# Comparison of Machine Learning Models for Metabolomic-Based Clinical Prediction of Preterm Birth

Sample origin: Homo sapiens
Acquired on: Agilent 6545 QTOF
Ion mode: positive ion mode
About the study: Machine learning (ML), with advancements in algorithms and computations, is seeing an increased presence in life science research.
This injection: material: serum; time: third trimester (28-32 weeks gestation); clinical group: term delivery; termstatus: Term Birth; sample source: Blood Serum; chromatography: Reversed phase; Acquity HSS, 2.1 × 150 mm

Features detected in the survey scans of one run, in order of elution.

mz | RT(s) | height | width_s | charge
459.256 | 218 | 5.1e2 | 8 | -
215.089 | 219 | 2.3e3 | 4 | -
189.123 | 219 | 2.0e3 | 4 | -
275.136 | 219 | 1.2e3 | 11 | -
653.361 | 219 | 7.9e2 | 4 | -
437.224 | 219 | 2.0e3 | 3 | 1
556.309 | 219 | 1.0e3 | 4 | 1
244.154 | 219 | 8.1e2 | 4 | -
467.176 | 219 | 6.9e2 | 3 | -
198.044 | 220 | 1.9e3 | 4 | -
227.175 | 220 | 3.3e3 | 3 | 1
249.157 | 220 | 2.7e3 | 3 | 1
171.099 | 220 | 1.3e3 | 3 | -
117.549 | 220 | 1.1e3 | 3 | -
413.215 | 220 | 3.7e3 | 4 | 1
97.036 | 220 | 2.6e3 | 3 | -
219.084 | 220 | 8.3e2 | 4 | -
234.110 | 221 | 1.7e3 | 3 | -
96.080 | 221 | 5.1e2 | 3 | -
158.096 | 221 | 7.5e2 | 3 | -
172.097 | 221 | 5.2e2 | 3 | -
253.104 | 221 | 2.0e3 | 4 | -
256.154 | 221 | 1.5e3 | 3 | -
531.314 | 222 | 1.3e3 | 2 | 1
214.143 | 222 | 8.5e2 | 2 | -
303.140 | 222 | 1.5e3 | 9 | -
344.157 | 222 | 1.2e3 | 3 | -
272.185 | 222 | 1.1e3 | 3 | -
184.097 | 222 | 7.0e2 | 4 | -
181.061 | 222 | 5.2e2 | 3 | -
227.124 | 222 | 5.2e2 | 6 | -
283.173 | 223 | 1.7e3 | 3 | -
161.065 | 223 | 1.0e3 | 4 | -
300.201 | 223 | 1.7e3 | 3 | -
112.076 | 223 | 1.2e3 | 4 | -
287.160 | 223 | 8.1e2 | 6 | -
115.076 | 223 | 5.5e2 | 4 | -
137.559 | 223 | 5.1e2 | 3 | -
259.115 | 223 | 9.9e2 | 4 | -
209.138 | 223 | 5.6e2 | 3 | -
130.030 | 224 | 2.7e3 | 5 | -
136.047 | 224 | 2.3e3 | 5 | -
110.536 | 224 | 2.3e3 | 5 | -
300.148 | 224 | 1.9e3 | 2 | 2
317.090 | 224 | 1.0e3 | 4 | -
188.563 | 224 | 1.0e3 | 3 | -
122.545 | 224 | 8.0e2 | 4 | -
90.022 | 224 | 6.6e2 | 5 | -
134.543 | 224 | 5.5e2 | 2 | -
102.032 | 224 | 1.8e3 | 4 | -
127.041 | 224 | 1.3e3 | 4 | -
151.059 | 224 | 1.3e3 | 3 | -
99.080 | 224 | 1.2e3 | 4 | -
114.055 | 224 | 1.1e3 | 4 | -
276.130 | 224 | 1.0e3 | 2 | -
365.126 | 224 | 9.0e2 | 3 | -
281.174 | 224 | 9.0e2 | 2 | -
241.015 | 224 | 8.9e2 | 4 | -
156.138 | 224 | 5.5e2 | 3 | -
91.054 | 224 | 5.5e2 | 3 | -
130.531 | 224 | 5.3e2 | 3 | -
142.555 | 224 | 1.4e3 | 3 | -
109.516 | 224 | 1.2e3 | 4 | -
242.033 | 224 | 1.0e3 | 4 | -
169.086 | 224 | 7.3e2 | 8 | -
131.551 | 224 | 7.1e2 | 4 | -
90.976 | 224 | 7.0e2 | 11 | -
303.153 | 225 | 6.6e2 | 2 | -
365.177 | 225 | 6.4e2 | 7 | -
297.094 | 225 | 5.5e2 | 7 | -
193.094 | 225 | 1.2e3 | 4 | -
193.998 | 225 | 8.6e2 | 31 | -
249.070 | 225 | 7.5e2 | 4 | -
653.362 | 225 | 1.3e3 | 4 | -
273.129 | 225 | 5.3e2 | 6 | -
252.134 | 226 | 2.0e3 | 3 | -
352.222 | 226 | 8.8e2 | 3 | -
245.099 | 226 | 1.4e3 | 4 | -
330.178 | 227 | 1.9e3 | 3 | 1
207.063 | 227 | 1.3e3 | 4 | -
239.139 | 227 | 8.4e2 | 6 | -
233.126 | 227 | 3.6e3 | 3 | 1
319.135 | 227 | 2.7e3 | 4 | 1
215.150 | 227 | 2.5e3 | 3 | 1
140.107 | 227 | 2.0e3 | 3 | -
256.165 | 227 | 8.4e2 | 3 | -
185.079 | 227 | 2.7e3 | 3 | -
343.031 | 227 | 1.8e3 | 3 | -
190.050 | 227 | 6.1e2 | 5 | -
190.084 | 228 | 3.4e3 | 3 | 1
155.107 | 228 | 1.7e3 | 3 | -
283.167 | 228 | 7.9e2 | 4 | -
238.106 | 228 | 7.0e2 | 4 | -
293.099 | 228 | 6.4e2 | 5 | -
81.520 | 228 | 9.4e2 | 38 | -
168.100 | 228 | 1.4e3 | 3 | -
388.183 | 228 | 1.0e3 | 6 | -
197.078 | 229 | 2.8e3 | 7 | 1
144.102 | 229 | 2.4e3 | 3 | -
125.107 | 229 | 1.4e3 | 4 | -
